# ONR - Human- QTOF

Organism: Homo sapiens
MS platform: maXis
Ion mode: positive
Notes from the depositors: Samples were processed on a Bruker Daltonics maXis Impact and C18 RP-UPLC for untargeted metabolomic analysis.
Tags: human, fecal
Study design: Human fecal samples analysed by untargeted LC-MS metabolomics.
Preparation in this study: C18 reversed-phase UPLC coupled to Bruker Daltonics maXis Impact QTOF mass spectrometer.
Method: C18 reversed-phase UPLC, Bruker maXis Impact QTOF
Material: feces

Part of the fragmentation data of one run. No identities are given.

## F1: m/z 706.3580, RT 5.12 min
m/e, Relative
458.207, 1.00
706.360, 0.45
459.211, 0.38
644.012, 0.17
582.288, 0.10
584.296, 0.08
460.219, 0.08
511.270, 0.06
525.281, 0.06
398.192, 0.05
399.188, 0.04

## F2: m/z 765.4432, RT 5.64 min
m/e, Relative
348.180, 1.00
301.155, 0.96
332.186, 0.84
303.172, 0.64
622.348, 0.54
455.254, 0.44
350.196, 0.40
333.192, 0.38
349.183, 0.27
623.358, 0.21
302.156, 0.21
620.333, 0.21
299.139, 0.21
495.246, 0.19
638.344, 0.18
473.264, 0.17
304.173, 0.16
320.186, 0.14
497.267, 0.14
640.359, 0.13
621.329, 0.13
496.250, 0.13

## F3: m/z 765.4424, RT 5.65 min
m/e, Relative
332.186, 1.00
301.155, 0.79
348.181, 0.74
303.170, 0.63
350.195, 0.39
320.185, 0.28
455.253, 0.28
638.346, 0.27
622.349, 0.26
623.353, 0.25
333.187, 0.23
473.264, 0.22
349.181, 0.15
495.250, 0.15
475.284, 0.13
299.142, 0.12
302.161, 0.12
639.347, 0.10
343.167, 0.10
457.272, 0.09
620.333, 0.09
304.173, 0.09

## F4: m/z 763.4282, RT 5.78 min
m/e, Relative
332.185, 1.00
301.154, 0.86
636.328, 0.85
303.170, 0.84
511.247, 0.65
348.180, 0.56
638.342, 0.55
495.250, 0.49
618.317, 0.46
512.248, 0.45
620.331, 0.39
622.347, 0.38
350.197, 0.37
621.336, 0.36
493.236, 0.35
637.337, 0.31
455.255, 0.30
513.255, 0.29
619.321, 0.27
761.409, 0.27
320.188, 0.24
496.256, 0.23

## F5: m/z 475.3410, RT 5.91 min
m/e, Relative
475.341, 1.00
473.325, 0.43
431.250, 0.26
395.225, 0.25
413.235, 0.22
449.255, 0.17
414.240, 0.14
467.270, 0.14
432.245, 0.09
472.308, 0.06
93.073, 0.06
397.228, 0.06
457.298, 0.05
135.078, 0.05

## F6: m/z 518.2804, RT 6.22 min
m/e, Relative
465.253, 1.00
447.240, 0.91
429.232, 0.67
431.248, 0.53
449.256, 0.44
413.239, 0.33
466.257, 0.28
411.220, 0.25
448.246, 0.22
430.234, 0.21
467.266, 0.20
414.239, 0.11
395.228, 0.11
495.259, 0.10
432.253, 0.10
450.267, 0.06
477.254, 0.05
468.275, 0.05
515.378, 0.04
493.248, 0.04
451.253, 0.04
469.249, 0.04

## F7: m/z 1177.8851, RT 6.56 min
m/e, Relative
357.280, 1.00
358.283, 0.25
375.290, 0.18
785.592, 0.13
786.595, 0.08
339.269, 0.06
376.293, 0.05

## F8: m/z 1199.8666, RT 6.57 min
m/e, Relative
415.283, 1.00
416.286, 0.25
807.574, 0.17
433.293, 0.12
808.578, 0.09
417.289, 0.04

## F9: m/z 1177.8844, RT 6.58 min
m/e, Relative
357.279, 1.00
358.282, 0.26
375.290, 0.17
785.592, 0.12
786.596, 0.06
339.269, 0.06
376.293, 0.05

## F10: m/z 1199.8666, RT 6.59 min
m/e, Relative
415.283, 1.00
416.286, 0.26
413.267, 0.15
807.573, 0.13
433.292, 0.11
808.578, 0.07
414.272, 0.04

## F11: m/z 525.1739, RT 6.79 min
m/e, Relative
525.173, 1.00
523.330, 0.04
81.071, 0.03
165.089, 0.03
175.112, 0.03
333.102, 0.02
279.125, 0.02

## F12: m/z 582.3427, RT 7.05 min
m/e, Relative
162.055, 1.00
208.060, 0.66
190.051, 0.35
357.278, 0.14
163.057, 0.08
209.064, 0.07
191.055, 0.07
558.011, 0.05
580.360, 0.04
579.418, 0.04

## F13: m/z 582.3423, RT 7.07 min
m/e, Relative
162.056, 1.00
208.061, 0.35
190.049, 0.35
357.277, 0.15
163.061, 0.08
579.344, 0.08
209.062, 0.07
579.434, 0.06
558.023, 0.06

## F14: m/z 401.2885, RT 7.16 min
m/e, Relative
401.289, 1.00
283.269, 0.11
311.293, 0.06
199.150, 0.05
135.116, 0.05

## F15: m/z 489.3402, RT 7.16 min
m/e, Relative
489.341, 1.00
487.333, 0.10
165.093, 0.09
95.086, 0.05
205.082, 0.03
177.093, 0.03
437.187, 0.03
98.984, 0.03
267.115, 0.03

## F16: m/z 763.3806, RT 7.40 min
m/e, Relative
421.233, 1.00
419.183, 0.31
422.238, 0.20
365.137, 0.12
283.020, 0.10
420.188, 0.09
505.344, 0.06
321.147, 0.06
423.234, 0.05
483.367, 0.05

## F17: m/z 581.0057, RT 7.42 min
m/e, Relative
581.009, 1.00
578.667, 0.08
579.008, 0.07
565.994, 0.06
109.100, 0.05
579.368, 0.05
247.208, 0.05

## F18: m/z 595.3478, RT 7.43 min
m/e, Relative
595.348, 1.00
302.154, 0.21
301.151, 0.14
593.342, 0.14
180.104, 0.07
89.062, 0.07
551.323, 0.06
475.212, 0.05
343.227, 0.05

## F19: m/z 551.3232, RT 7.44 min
m/e, Relative
551.323, 1.00
463.225, 0.12
549.322, 0.11
475.219, 0.09
549.649, 0.06
198.972, 0.05
457.201, 0.05
495.269, 0.05
407.196, 0.05
148.083, 0.04

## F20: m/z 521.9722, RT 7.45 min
m/e, Relative
521.969, 1.00
519.963, 0.23
519.325, 0.11
121.065, 0.11
451.238, 0.10
520.332, 0.09
315.186, 0.09
520.379, 0.08
227.124, 0.08
233.070, 0.07

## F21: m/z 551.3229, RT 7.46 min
m/e, Relative
551.320, 1.00
549.312, 0.15
463.229, 0.12
475.212, 0.12
476.217, 0.10
198.972, 0.07
121.101, 0.05
210.967, 0.05
247.210, 0.05
549.647, 0.05

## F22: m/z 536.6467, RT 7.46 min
m/e, Relative
536.644, 1.00
533.282, 0.19
533.347, 0.15
534.638, 0.12
511.343, 0.09
534.351, 0.09
176.990, 0.09
195.002, 0.09
534.844, 0.08

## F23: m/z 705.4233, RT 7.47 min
m/e, Relative
705.422, 1.00
133.085, 0.03
121.064, 0.02
89.062, 0.02
702.405, 0.02
313.277, 0.01
702.915, 0.01
451.225, 0.01
703.410, 0.01
149.098, 0.01
87.044, 0.01
365.138, 0.01
193.119, 0.01
669.406, 0.01
451.273, 0.01
639.877, 0.01

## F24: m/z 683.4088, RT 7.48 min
m/e, Relative
683.408, 1.00
640.351, 0.03
89.059, 0.02
177.116, 0.02
166.089, 0.02
551.328, 0.02
421.278, 0.02
227.128, 0.02
247.204, 0.02
133.085, 0.01
681.401, 0.01
121.064, 0.01
124.082, 0.01
680.396, 0.01
680.906, 0.01

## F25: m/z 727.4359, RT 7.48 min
m/e, Relative
727.434, 1.00
724.488, 0.03
724.413, 0.02
247.205, 0.02
399.288, 0.02
725.437, 0.02
353.195, 0.02
251.205, 0.02
258.148, 0.02
293.137, 0.02

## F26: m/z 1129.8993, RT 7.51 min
m/e, Relative
359.295, 1.00
360.298, 0.26
341.284, 0.14
323.273, 0.04

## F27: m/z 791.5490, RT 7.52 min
m/e, Relative
451.273, 1.00
433.264, 0.66
415.252, 0.51
791.548, 0.51
452.277, 0.25
434.267, 0.16
416.254, 0.12
359.294, 0.07
453.277, 0.06
397.243, 0.06
435.268, 0.05

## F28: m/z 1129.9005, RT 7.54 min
m/e, Relative
359.295, 1.00
360.298, 0.27
341.284, 0.14
323.274, 0.04

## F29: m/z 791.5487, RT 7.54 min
m/e, Relative
451.275, 1.00
433.263, 0.73
791.546, 0.60
415.253, 0.60
452.277, 0.34
416.253, 0.16
434.266, 0.15
397.240, 0.08
453.281, 0.06
435.265, 0.05
359.292, 0.04
417.261, 0.04

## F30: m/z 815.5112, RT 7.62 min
m/e, Relative
815.513, 1.00
269.150, 0.03
